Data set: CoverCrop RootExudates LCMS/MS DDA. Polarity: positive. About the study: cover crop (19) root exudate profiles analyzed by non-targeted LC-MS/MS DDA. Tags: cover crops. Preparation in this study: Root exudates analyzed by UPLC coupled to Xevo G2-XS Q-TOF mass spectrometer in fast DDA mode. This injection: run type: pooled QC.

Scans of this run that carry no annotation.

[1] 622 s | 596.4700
156.1030:1000
361.1953:468
305.1087:419
139.9197:371
421.3895:371
383.3315:363
594.9396:331
330.2314:315
341.0146:306
341.2964:306
95.0838:298
514.4081:298
138.0896:290
128.0784:282
243.1427:282
161.0320:258
188.1534:226
560.2431:226
580.3398:226
147.1153:210
551.3740:210
436.9088:202
207.0781:194
371.1684:194
432.4998:194
469.0941:194
469.1673:194
119.0500:186
512.2922:186
211.0727:178
141.0182:169
248.1519:169
369.3403:169
444.1586:169
454.2664:169

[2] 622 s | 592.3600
533.8766:1000
506.1936:479
575.4910:379
533.3472:268
552.2430:237
395.3155:184
486.9068:184
350.6685:174
426.8156:163
158.1157:153
444.3301:147
511.0619:147
440.8632:137
507.4738:137
536.4279:137
550.3768:137
137.1051:132
352.3168:132
446.1501:132
548.3773:132
208.1282:126
553.3037:126
361.6921:121
249.1520:116
307.0966:116
575.4030:116
470.0964:111
123.1169:105
124.0739:105
184.8890:105
263.0891:105
297.1678:105
455.2149:105
533.2949:105
541.7635:105
573.6832:105

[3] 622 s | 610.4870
341.3084:1000
565.3719:469
592.4860:469
114.0997:438
464.3581:438
465.7979:438
423.2336:365
576.3873:354
426.6808:312
133.0860:281
262.1713:281
269.0814:281
367.3239:271
430.7756:260
524.1284:260
532.1780:260
283.0526:250
314.2742:250
319.1307:250
397.2661:250
410.1449:250
574.3140:229
423.2040:219
588.0260:219
109.1025:208
181.0444:208
301.0843:208
393.2014:208
509.8274:208
593.4189:208
128.0705:198
135.0824:198
571.3013:198
103.0398:187
170.1161:187
342.3202:187

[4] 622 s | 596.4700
325.1263:1000
156.0956:682
471.2653:612
556.3991:588
536.3714:506
578.4906:506
393.0122:494
212.1307:470
330.2256:447
186.1227:423
341.3127:306
384.3250:306
449.2960:306
455.8264:294
457.2120:294
461.2386:294
568.2922:259
156.1091:247
276.0601:247
311.1091:247
159.1327:235
491.0249:235
514.4131:235
136.1212:224
440.3161:224
89.0558:212
138.0961:212

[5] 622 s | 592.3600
510.0023:1000
563.8237:864
375.1976:772
395.2170:772
411.1729:712
338.7542:651
575.5130:576
407.2556:470
282.8194:439
574.4597:439
478.3015:424
439.7238:409
551.3450:379
349.1673:364
410.2240:364
234.0095:349
280.2551:349
277.1691:333
398.4461:333
532.4119:333
205.1542:318
296.1780:318
452.9214:318
549.3627:318
553.0230:318
85.0257:303
147.0993:303
200.0109:303
231.0606:303
250.1478:303
505.2845:303
510.0861:303
449.0833:288
453.2772:288
565.3119:288
127.1422:273

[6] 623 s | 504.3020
257.9182:1000
349.1615:714
381.1250:714
297.0265:662
383.1311:610
487.3677:558
385.1806:519
228.1099:493
325.0368:493
468.4106:468
305.2036:454
180.8663:441
218.0641:403
245.2299:377
289.1898:363
373.1354:363
424.1553:363
309.2606:351
426.3326:338
121.0712:325
133.1074:325
378.1560:325
418.1505:325
244.0635:312
320.1924:312
465.2466:312
472.3051:312
133.0852:286
133.0906:286
362.8014:286
380.1670:286
422.2223:286
339.7999:273
464.1838:273

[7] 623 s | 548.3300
509.1895:1000
342.7285:578
371.1560:543
158.0907:444
473.2877:444
402.0077:344
377.2257:333
305.2433:311
158.0331:300
432.0923:278
513.3657:278
357.1918:267
375.1814:267
432.2192:244
279.1575:233
371.1644:233
419.2261:233
425.0383:233
463.2144:233
234.0152:222
235.1512:222
245.2162:222
349.2802:222
380.1377:222
465.1476:222
475.3399:222
484.2839:222
382.1581:211
467.1068:211
481.2695:211
121.0646:200

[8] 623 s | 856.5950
856.5983:1000
784.1168:131
452.1252:43
688.0573:43
415.0147:37
292.9809:32
395.0416:31
839.8926:31
127.1328:30
602.0466:27
735.9609:25
712.9131:23
737.0481:23
773.8961:23
497.9607:22
613.9427:22
851.5386:22
498.0805:21
658.7407:21
677.3463:21
735.0148:21
839.0450:21
164.1011:20
177.1079:20
387.3188:20
415.8495:19
512.3832:19
775.0549:19
841.7294:19

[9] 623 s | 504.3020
173.1364:1000
415.2793:736
423.1682:679
446.7728:623
173.1259:566
353.1871:566
464.2749:509
464.3285:509
298.1917:491
114.0924:472
203.1588:472
350.2427:472
382.1116:472
465.2089:472
128.9507:453
221.9518:453
272.1287:453
360.2343:453
382.0969:453
447.1149:453
340.7134:434
309.2361:415
218.1694:396
433.2326:396
213.1638:378
281.1720:378
304.1968:378
351.1697:378
131.0701:359
379.3314:359
423.1085:359
136.0822:340
381.1282:340
383.1172:340
467.6920:340

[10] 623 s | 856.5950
856.5906:1000
771.9976:144
851.1246:134
439.1104:82
495.2922:68
559.7214:68
126.1325:58
195.0183:54
671.9067:51
505.7646:49
545.4795:49
673.9759:47
813.4536:47
515.4182:45
405.2028:41
595.1954:41
774.9805:41
809.0374:41
851.2919:41
548.6893:39
661.0726:39
800.9809:39
402.8204:37
812.4767:37
260.2028:35
528.6551:35
565.3814:35
611.1728:35
816.9166:35

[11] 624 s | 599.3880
599.3847:1000
564.4872:147
117.0958:126
458.7878:120
564.2732:120
570.2311:120
64.9823:117
117.0899:98
450.1213:92
472.3326:89
479.3071:86
207.1106:83
476.0518:83
455.3530:80
332.7410:77
514.0964:77
508.1803:74
553.3129:71
177.1059:67
163.1214:64
275.9512:64
301.1115:64
302.0732:64
480.3202:64
590.8009:64
183.1272:61
365.1275:61
385.1858:61
514.2589:61
515.3268:61
567.4468:61
138.1289:58
334.1488:58
456.9389:58
541.1788:58

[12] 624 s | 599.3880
599.3853:1000
335.1186:77
358.7078:77
259.2423:59
183.1045:56
444.2363:53
511.3107:50
563.3557:44
241.8612:41
344.2592:41
238.1707:36
441.3623:36
559.1626:36
246.0614:35
406.3589:33
477.1531:33
284.2742:32
384.1779:32
424.3048:32
453.2291:32
502.6073:32
515.1796:32
139.9068:30
215.1819:30
300.2838:30
445.2522:30
473.2548:30
562.4017:30
582.2439:30
97.1042:29
434.2154:29
570.7928:29
233.1683:27
239.1252:27
315.2392:27
321.2371:27

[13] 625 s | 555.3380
133.0919:1000
546.6897:417
430.7162:317
388.8975:286
89.0620:278
196.0988:255
509.3334:239
275.1673:216
493.2800:208
175.1014:201
126.1265:193
269.1897:193
519.3110:193
475.0041:185
508.8018:185
100.1131:178
152.1467:178
345.8459:178
493.2333:178
496.9982:178
394.9740:170
511.2210:170
537.8388:170
262.9039:162
423.2685:162
438.9063:162
471.4146:162
510.3089:162
135.0979:154
211.0945:154
239.7453:154
305.2422:154
311.2973:154
323.1793:154
367.2083:154
380.7268:154

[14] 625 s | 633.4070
633.4140:1000
314.6711:149
353.2922:143
395.1903:121
549.2588:115
484.2868:103
393.0638:97
177.1144:94
553.3649:91
158.0907:88
71.0828:85
592.7033:85
245.1583:82
213.1226:73
464.7340:73
489.2911:73
315.1606:70
193.0505:67
373.2246:67
590.2803:67
159.1332:64
179.0391:64
255.1636:64
291.2364:64
377.6530:64
531.9359:64
624.8464:64
133.0699:61
379.2079:61
474.2152:61
491.2948:61
598.1152:61
133.0923:58
462.8799:58
507.1063:58
617.4221:58

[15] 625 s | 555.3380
515.3265:1000
514.3762:918
184.0762:884
133.0941:558
175.1041:547
143.0756:523
177.1586:442
412.9586:384
482.7988:384
179.1230:337
289.1560:337
177.0224:302
200.1007:302
456.9855:302
473.0617:302
133.0829:291
165.1689:279
534.8411:279
115.1117:267
371.2431:256
420.3985:256
89.0558:244
197.1284:244
420.0922:244
453.7955:244
469.1783:244
131.0781:233
336.2848:233
372.2313:233
393.2663:233
446.3581:233
496.9925:233
89.0603:221
210.1455:221
296.9942:221
431.7632:221

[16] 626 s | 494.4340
412.3775:1000
188.1632:493
151.1568:249
477.4117:192
107.0885:164
413.3781:164
170.1518:145
153.1304:131
170.1649:123
413.1439:123
189.1674:121
453.2842:121
408.7924:115
97.1037:112
375.1838:104
177.1660:101
318.3264:93
367.2435:90
250.9848:77
247.0798:74
405.3580:71
59.0523:68
255.1806:66
304.7868:66
354.0838:66
396.1975:66
460.8589:66
463.2642:63
97.0982:60
398.1778:60
383.1226:58
394.3570:58
476.8231:58
196.0790:55
226.9498:55
288.0104:55

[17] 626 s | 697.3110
697.3199:1000
419.3405:70
657.3867:56
507.2773:54
600.6273:49
523.2294:43
557.3904:41
210.1538:40
664.9887:40
180.1232:38
587.3870:38
657.1226:38
267.0761:37
508.7973:37
523.3636:37
648.5519:37
268.0907:35
207.1007:33
458.0536:33
630.3561:33
281.1431:32
371.1616:32
399.2209:32
436.3420:32
495.0714:32
539.3773:32
688.5167:32
189.1193:30
339.1640:30
395.1699:30
460.1020:30
511.1411:30
622.5570:30
656.3176:30
679.3378:30
337.1462:29

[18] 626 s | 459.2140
247.0584:1000
213.1782:313
361.2472:308
287.0923:273
459.2181:225
358.2518:220
397.3057:216
418.3929:203
248.0599:185
155.1455:163
216.0999:128
400.3959:128
214.8699:119
322.3011:110
213.1970:106
415.3315:106
416.3753:106
442.3385:106
361.3197:101
371.1856:101
442.3197:97
325.2182:93
350.1714:93
151.0755:88
309.2142:88
333.2152:88
198.9135:84
302.8086:84
111.1217:79
371.7652:79
415.4073:79

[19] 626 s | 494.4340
188.1734:1000
188.1633:851
412.3687:546
454.2616:546
413.3849:522
189.1740:499
170.1481:419
152.1493:369
412.3888:332
476.2829:301
111.1197:269
276.9405:269
320.2328:269
67.0528:261
453.2781:261
297.1105:253
440.9802:245
460.3294:245
203.1416:237
253.1256:221
239.1452:214
394.3799:214
227.1435:206
266.1671:206
95.0886:198
189.1638:198
209.0798:190
308.8509:190
89.0584:182
477.4040:182
85.0970:166
119.0865:166
253.1619:166
291.1781:166
363.2786:166
412.3453:166

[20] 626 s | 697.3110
530.2831:1000
337.0767:913
570.2823:826
651.4655:478
658.3638:478
679.3093:478
224.1686:420
615.0319:420
629.4150:420
354.0292:362
599.9794:348
580.3101:333
244.0807:290
309.1942:290
627.3778:290
597.9943:275
627.3958:275
647.7444:275
201.1367:261
350.1014:261
391.0822:261
414.9488:261
556.2434:261
569.2605:261
584.7676:261
642.9144:261
665.1866:261

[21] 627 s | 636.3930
636.3911:1000
623.3211:477
396.1952:354
327.3081:318
130.1279:265
569.3380:265
186.1395:247
427.1669:239
81.0686:230
431.7827:230
430.2084:221
425.2254:212
467.7369:212
602.8454:212
619.3357:212
350.2048:203
453.1159:203
224.1590:195
250.0913:195
246.1994:186
354.2365:186
383.1720:186
466.3907:186
501.2950:186
507.2968:186
605.5057:186
332.2136:177
502.2517:177
538.9308:177
591.3790:177

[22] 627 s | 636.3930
636.3912:1000
497.3988:705
503.3069:705
184.0790:693
292.1671:475
553.2950:462
619.4464:462
501.2335:398
606.4589:385
442.2908:372
627.4413:359
97.0700:346
595.2053:346
305.1000:321
519.2531:321
179.1085:295
502.3004:282
415.1834:269
438.3464:269
453.1159:269
595.3619:269
178.1107:257
383.9095:257
425.3189:257
505.8163:257
580.1423:257
601.0609:257
624.3459:257

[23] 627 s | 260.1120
245.1250:1000
189.1291:417
217.1426:347
220.1035:347
231.1940:347
245.0874:333
119.0876:306
136.9316:278
145.1040:264
95.0473:250

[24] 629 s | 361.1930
129.0191:1000
111.0148:126
321.2320:117
279.1057:72
361.1920:70
139.0011:51
173.0975:51
69.0036:50
287.1469:43
112.0049:40
111.0069:38
281.2337:35
301.1530:33
147.0221:32
149.1034:32
185.1367:32
298.9800:30
221.1532:28
224.1623:28
235.8167:28
250.9687:28
316.2504:28
189.0743:26
279.1781:26
305.1916:26
91.0530:25
112.9959:25
185.0800:25
309.1993:25

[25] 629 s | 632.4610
180.1466:1000
587.2440:934
274.0903:800
615.2880:778
282.0830:733
286.1902:667
557.1437:667
371.1599:645
142.0901:600
613.3046:600
69.0684:556
615.4509:556
337.2329:533
548.1736:533
568.2855:533
610.3022:533
304.9833:511
324.2329:511
474.2441:467
591.9985:467
250.8845:444
358.9421:444
530.9398:444
314.1490:422
474.2265:422
606.0411:422
283.2553:400
372.2413:400
488.2066:400
512.9731:400

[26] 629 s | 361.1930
129.0191:1000
111.0093:350
228.1997:335
321.2272:275
249.1560:118
320.2164:107
80.9494:98
277.2805:84
107.0706:69
302.9362:69
135.0444:66
180.1011:66
343.2635:66
206.1915:64
223.0105:64
121.1059:61
316.2122:61
151.0813:58
160.9528:58
197.0761:58
233.0725:58
239.0940:58
269.2229:58
290.6912:58
320.2599:55
68.9962:52
101.0762:52
112.0150:52
146.0207:52
155.0364:52
344.3015:52

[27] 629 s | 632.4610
632.4674:1000
221.1290:553
231.0717:440
535.3452:350
87.0621:338
561.3732:338
207.1620:316
614.4012:316
357.1697:304
313.2842:293
247.1686:282
282.1106:282
515.2572:282
575.3340:282
295.1126:271
343.8772:271
525.8123:271
133.0852:259
187.1101:259
548.8979:259
170.1217:248
327.2355:248
573.2414:248
571.9143:237
606.3936:237
330.1868:226
500.7179:226
514.8753:226
593.0137:226
593.2354:226
151.0768:214
519.1843:214
574.6558:214

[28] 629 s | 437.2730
437.2731:1000
393.2453:374
301.2168:203
71.0848:185
396.2066:176
142.9999:162
354.2338:144
239.1440:131
337.1739:122
191.0384:117
378.1143:117
392.2997:117
83.1128:108
249.0817:108
419.3232:108
125.1377:104
253.1402:104
139.1148:99
209.0757:99
269.1454:99
295.3206:95
386.7420:95
171.0125:90
327.2307:90
392.2136:90
397.1693:90
420.2258:90
158.9681:86
291.2503:86

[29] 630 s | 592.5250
574.5360:1000
575.5388:599
575.5062:502
377.3569:377
265.1112:324
574.5580:265
208.1568:248
574.5095:221
423.0052:184
484.7462:167
180.1741:162
284.1984:135
552.2990:135
378.3539:130
407.2035:130
537.1194:130
545.4161:130
570.3242:130
574.4500:130
89.0608:124
121.0669:124
314.0767:124
449.2598:124
308.2169:113
553.0376:113
210.1123:108
276.9213:108
367.2367:108
462.9250:108
469.2382:108
147.1022:103

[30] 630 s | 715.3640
160.0714:1000
671.0354:790
463.3898:742
278.9994:645
99.0834:580
452.3000:548
481.8206:532
367.1986:516
635.4411:516
642.3741:516
221.0884:468
371.9524:452
590.1620:452
153.1480:403
630.6461:403
455.3726:387
703.8672:371
373.7297:355
459.2946:355
265.1667:339
300.9174:339
223.0927:323
516.6933:323
657.0679:323
679.3729:323
233.1725:306
632.8757:306
103.0356:290
669.3901:290

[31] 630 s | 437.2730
133.0908:1000
195.1278:549
370.3353:417
325.1671:406
309.2689:396
122.9533:323
89.0643:312
161.0407:292
134.0966:281
356.1737:281
397.2292:281
173.0176:271
139.0751:261
189.1682:261
246.8587:261
195.1184:250
245.1451:250
323.1704:250
149.0292:240
429.4055:240
139.1052:229
331.2131:219
354.1493:219
400.2783:219
428.8433:219
80.9501:208
129.1476:208
151.1025:208
397.2652:208
248.0842:198
259.1422:198
379.9056:198
397.1775:198
357.1833:188

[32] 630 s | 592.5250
574.5360:1000
575.5364:582
377.3491:332
575.5508:220
534.3550:197
197.2046:157
543.9979:142
395.3824:111
519.8281:106
394.3794:89
285.2643:71
576.5453:67
317.1804:54
54.9706:51
428.3213:51
255.1443:49
310.1110:47
478.9854:47
332.0078:44
458.4069:44
490.7307:44
507.2877:44

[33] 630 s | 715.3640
715.3681:1000
479.8324:56
177.0858:50
695.3672:43
614.9543:41
677.8745:38
189.0971:37
312.1961:37
371.1631:33
708.4448:32
273.1295:29
301.0716:28
556.8229:28
594.1736:28
697.5275:28
612.3436:27
632.0397:27
394.7429:26
214.1155:25
243.1140:25
652.3711:25
668.2133:25
544.2659:24
581.0316:24
80.9435:23
139.1499:23
148.1244:23
294.1855:23
500.1229:23
515.2989:23
676.6584:23
382.2622:21
571.8688:21
117.0862:20
671.1594:20

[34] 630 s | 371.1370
267.0080:1000
194.0375:917
229.1235:889
300.2712:889
242.1528:722
184.1789:667
239.1858:667
220.0653:639
182.1576:611
128.9503:583
313.2071:583
204.0991:556
270.9604:556
107.9690:528
145.0621:528
273.1261:528
274.2737:528
345.1550:528
69.0699:500
199.1453:500
253.0381:500
259.0972:500
287.2337:500
313.1864:500
331.1945:500
353.2579:500
354.0505:500

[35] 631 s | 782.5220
782.5200:1000
731.0031:196
445.1782:153
319.2188:86
670.9722:80
558.4553:78
640.4733:72
591.3132:70
510.0835:67
764.4470:67
684.3898:59
209.1235:56
749.4274:56
759.9344:56
562.1008:54
620.5892:54
325.1407:51
142.0901:48
381.3173:48
726.4128:48
764.5792:48
776.4454:48

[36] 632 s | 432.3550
121.0653:1000
122.0704:168
334.1922:81
328.1615:78
93.0325:60
171.0107:57
359.1253:53
204.0723:50
317.2168:50
387.3225:50
249.1846:47
311.0768:47
313.2790:43
388.2915:41
268.0038:40
93.0722:38
91.0542:36
155.1152:36
295.1784:36
351.2234:36
391.3419:36
313.2899:34
376.3221:34
397.2832:34
100.1191:33
307.2390:33
81.0757:31
97.1007:31
155.0719:31
158.0106:31
210.0365:31
233.1306:31
247.1170:31
253.1746:31
324.1352:31
347.1823:31

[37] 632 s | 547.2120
146.9966:1000
131.0769:842
405.2461:754
242.8490:702
263.2121:596
443.9839:579
349.2108:509
501.4324:509
98.9166:491
527.2614:474
383.1213:439
520.9119:439
350.2343:421
483.3319:421
136.0804:403
333.2141:403
502.3194:403
103.0712:386
346.1818:386
177.1095:368
359.2159:368
259.1600:351
341.2006:351
343.2207:351
485.2924:351
235.1352:333
282.1324:333
336.9518:333
397.0221:333
530.4514:333
537.0026:333
323.2370:316
395.3660:316
447.2736:316
489.2797:316
530.3179:316

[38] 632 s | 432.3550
121.0674:1000
121.0606:293
432.3542:228
321.3133:170
239.1862:157
266.1154:102
235.1074:96
239.1224:93
183.0672:80
364.9767:80
259.2104:77
95.0472:74
178.0889:74
179.1071:71
162.0923:68
166.1233:68
293.1801:68
143.0891:65
227.1393:65
281.2269:65
335.1140:65
351.2107:65
129.0703:62
200.0996:62
216.0204:62
223.0725:62
257.1071:62
263.1444:62
340.8501:62
366.2695:62
320.1313:59
397.1892:59
122.0721:56
156.0518:56
175.1030:56
189.0928:56

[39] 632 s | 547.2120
385.1916:1000
396.0655:925
166.1286:875
123.9466:825
465.1138:750
487.3254:750
366.2538:700
507.2812:700
133.0835:675
157.0861:675
360.2156:675
394.1484:675
266.1281:650
327.8283:650
503.2959:650
247.1026:625
305.1038:625
315.1984:625
488.2667:625
497.2976:625
350.1814:575
341.1707:550
345.9576:550
419.1548:550
444.4055:550
209.0981:500
337.2289:500
420.2083:500
428.3684:475
205.0944:450
407.1857:450
489.3159:450

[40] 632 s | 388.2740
85.0368:1000
257.0783:684
202.9748:513
252.2293:487
155.0736:447
221.1375:447
349.1370:434
244.1264:355
355.1736:355
347.1886:342
371.3578:342
251.1886:329
169.0160:316
260.8299:316
260.8425:316
296.9366:316
124.0482:302
261.0580:302
263.0187:302
107.0804:289
213.1665:276
95.0861:263
177.1147:263
179.1343:263
329.2156:263
155.0345:237
252.1685:237
264.0471:237
306.2083:237
307.0657:237
